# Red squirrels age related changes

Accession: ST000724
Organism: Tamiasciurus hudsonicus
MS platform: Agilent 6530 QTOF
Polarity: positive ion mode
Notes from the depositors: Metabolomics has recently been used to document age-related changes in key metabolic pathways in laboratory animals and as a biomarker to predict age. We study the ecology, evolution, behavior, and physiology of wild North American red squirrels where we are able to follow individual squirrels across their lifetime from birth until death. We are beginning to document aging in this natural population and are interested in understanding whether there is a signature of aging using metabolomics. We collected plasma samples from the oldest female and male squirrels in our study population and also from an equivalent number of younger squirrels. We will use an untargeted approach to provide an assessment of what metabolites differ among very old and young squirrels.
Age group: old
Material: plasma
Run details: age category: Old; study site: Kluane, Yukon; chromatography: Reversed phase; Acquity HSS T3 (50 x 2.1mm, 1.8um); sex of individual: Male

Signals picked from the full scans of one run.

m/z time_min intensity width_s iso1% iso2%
159.008 29.18 3.2e3 34 - -
101.961 29.19 5.1e3 34 - -
896.992 29.21 5.5e3 34 - -
931.055 29.22 3.7e3 3 - -
899.026 29.22 3.3e3 35 - -
917.054 29.22 4.4e3 25 - -
934.009 29.23 4.1e3 6 - -
922.264 29.24 1.1e4 34 - -
660.792 29.26 5.0e3 8 46 16
174.970 29.27 8.3e3 34 - -
923.255 29.27 4.3e3 25 - -
176.966 29.27 5.1e3 34 - -
913.955 29.28 4.7e3 16 - -
895.988 29.29 9.5e3 34 - -
870.953 29.33 6.3e3 12 - -
138.976 29.35 3.5e3 34 - -
875.954 29.37 1.6e4 34 - -
871.955 29.37 4.7e3 16 - -
629.705 29.39 3.3e3 12 47 -
305.071 29.39 3.2e3 7 - -
908.019 29.40 1.5e4 37 - -
901.050 29.40 7.6e3 35 - -
903.029 29.41 4.1e3 30 - -
932.016 29.43 8.8e3 19 67 -
895.002 29.43 6.1e3 34 - -
169.996 29.43 5.4e3 34 - -
167.080 29.44 3.8e3 27 - -
931.047 29.45 4.0e3 14 - -
876.959 29.46 1.0e4 34 - -
878.983 29.46 7.8e3 14 - -
929.083 29.46 5.7e3 34 - -
910.015 29.46 4.7e3 26 57 61
952.013 29.46 4.6e3 27 69 -
933.995 29.47 7.9e3 13 60 -
305.064 29.47 3.4e3 11 - -
927.026 29.47 3.4e3 35 - -
913.972 29.47 3.3e3 10 - -
902.023 29.47 6.7e3 36 - -
693.737 29.47 6.3e3 14 49 -
918.994 29.47 5.8e3 16 - -
143.037 29.47 4.9e3 16 - -
167.022 29.49 7.4e3 34 - -
74.088 29.49 4.9e3 34 - -
926.006 29.49 4.8e3 32 - -
936.740 29.52 7.9e3 10 - -
904.765 29.52 3.4e3 25 - -
923.758 29.52 3.4e3 19 - -
930.787 29.52 3.3e3 12 - -
933.736 29.53 7.5e3 18 - -
182.972 29.54 5.0e3 3 - -
934.735 29.57 4.9e3 19 - -
651.650 29.57 9.4e3 10 - -
632.636 29.58 1.1e4 9 47 14
650.647 29.60 2.0e4 10 - -
909.765 29.66 4.7e3 15 - -
913.724 29.80 4.4e3 11 - -
913.716 29.81 4.3e3 7 - -
